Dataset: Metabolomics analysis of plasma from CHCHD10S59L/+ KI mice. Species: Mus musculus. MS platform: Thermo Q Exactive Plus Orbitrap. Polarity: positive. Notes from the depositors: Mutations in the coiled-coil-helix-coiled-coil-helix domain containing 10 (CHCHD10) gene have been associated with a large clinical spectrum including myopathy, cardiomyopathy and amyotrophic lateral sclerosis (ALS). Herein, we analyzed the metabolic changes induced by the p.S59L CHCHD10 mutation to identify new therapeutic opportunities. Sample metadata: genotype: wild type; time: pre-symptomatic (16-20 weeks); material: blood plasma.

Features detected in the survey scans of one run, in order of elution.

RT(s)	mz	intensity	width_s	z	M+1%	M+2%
114	310.238	2.5e5	3	-	-	-
114	279.233	2.5e5	4	-	-	-
114	205.042	2.5e5	7	-	-	-
114	185.165	1.1e6	4	1	15	-
114	230.139	9.0e5	3	1	19	-
114	223.053	6.1e5	3	1	17	25
114	168.139	4.3e5	3	-	-	-
114	274.188	3.0e5	1	-	-	-
115	62.044	1.9e6	4	-	-	-
115	327.229	7.6e5	7	1	25	-
115	325.213	6.3e5	15	1	18	-
115	422.155	5.8e5	6	1	27	-
115	254.187	3.5e5	3	-	-	-
115	340.260	3.3e5	7	-	-	-
115	370.307	3.3e5	2	-	-	-
115	192.110	2.9e5	3	-	-	-
115	275.197	2.5e5	2	-	-	-
115	133.076	1.2e6	10	-	-	-
115	245.937	2.9e5	3	-	-	-
115	192.066	2.5e5	4	-	-	-
115	372.287	2.9e5	2	-	-	-
116	62.038	1.3e6	3	-	-	-
116	201.991	5.3e5	4	-	-	-
116	160.965	5.0e5	4	-	-	-
116	343.116	5.0e5	5	-	-	-
116	191.963	4.3e5	4	-	-	-
116	545.306	9.6e5	4	1	31	-
116	509.824	4.6e5	4	-	-	-
117	373.233	2.5e5	5	-	-	-
117	259.166	1.3e6	4	-	-	-
117	527.834	3.8e5	4	-	-	-
117	550.851	6.2e5	4	1	30	-
117	513.819	4.2e5	4	-	-	-
118	169.036	3.1e5	4	-	-	-
118	173.101	2.9e5	4	-	-	-
118	258.171	4.8e5	6	-	-	-
118	263.103	2.9e5	3	-	-	-
118	154.098	2.8e5	6	-	-	-
119	357.239	1.7e6	5	1	23	-
119	231.171	1.4e6	6	-	-	-
119	236.092	8.1e5	3	-	-	-
119	332.332	5.6e5	5	-	-	-
119	291.244	4.2e5	12	-	-	-
119	295.203	3.7e5	8	-	-	-
119	509.371	2.8e5	8	1	32	-
119	319.312	3.9e5	3	-	-	-
119	186.113	2.5e5	6	-	-	-
120	429.222	1.4e6	4	1	25	-
120	329.244	5.2e5	7	-	-	-
120	173.118	8.9e5	9	1	15	-
120	476.349	3.6e5	6	-	-	-
120	350.245	2.8e5	6	-	-	-
120	221.034	1.0e6	4	-	-	-
120	173.137	8.5e5	9	-	-	-
120	270.121	8.1e5	6	-	-	-
120	359.216	6.6e5	4	1	33	-
120	321.218	3.7e5	12	-	-	-
120	240.171	1.4e6	7	-	-	-
120	253.094	1.0e6	5	-	-	-
120	227.176	7.8e5	5	-	-	-
120	353.256	3.4e5	9	-	-	-
120	238.081	2.8e5	8	-	-	-
120	91.055	2.8e5	9	-	-	-
121	233.150	3.1e5	3	-	-	-
121	153.041	1.4e6	4	-	-	-
121	655.500	8.6e5	4	1	40	-
121	181.106	2.6e5	6	-	-	-
121	119.086	1.3e6	4	1	11	-
121	236.084	7.6e5	9	1	23	-
121	216.162	3.1e5	4	-	-	-
121	184.986	5.6e5	77	-	-	-
121	137.046	3.7e5	6	-	-	-
122	118.066	6.6e5	12	-	-	-
122	427.304	5.6e5	6	1	33	-
122	67.055	5.5e5	10	-	-	-
122	285.084	3.4e5	5	-	-	-
122	181.989	2.4e5	5	-	-	-
122	430.128	1.3e6	6	-	-	-
122	336.229	7.4e5	11	-	-	-
122	163.076	5.7e5	11	-	-	-
122	375.248	4.3e5	5	1	26	-
122	111.081	4.1e5	10	-	-	-
122	217.192	3.9e5	7	-	-	-
122	162.092	3.1e5	8	-	-	-
122	153.139	2.8e5	7	-	-	-
122	110.097	2.7e5	9	-	-	-
122	180.102	1.9e6	7	-	-	-
122	417.258	3.5e5	6	-	-	-
122	272.197	3.5e5	6	-	-	-
123	431.131	2.9e5	6	-	-	-
123	119.086	1.6e6	3	-	-	-
123	143.082	5.5e5	5	-	-	-
123	72.045	4.8e5	8	-	-	-
123	432.124	4.5e5	5	1	29	-
123	304.052	3.2e5	6	-	-	-
123	760.519	2.9e5	3	-	-	-
123	126.128	1.0e6	8	-	-	-
123	245.150	2.6e5	4	-	-	-
124	173.157	4.4e5	7	-	-	-
124	676.956	3.9e5	8	-	-	-
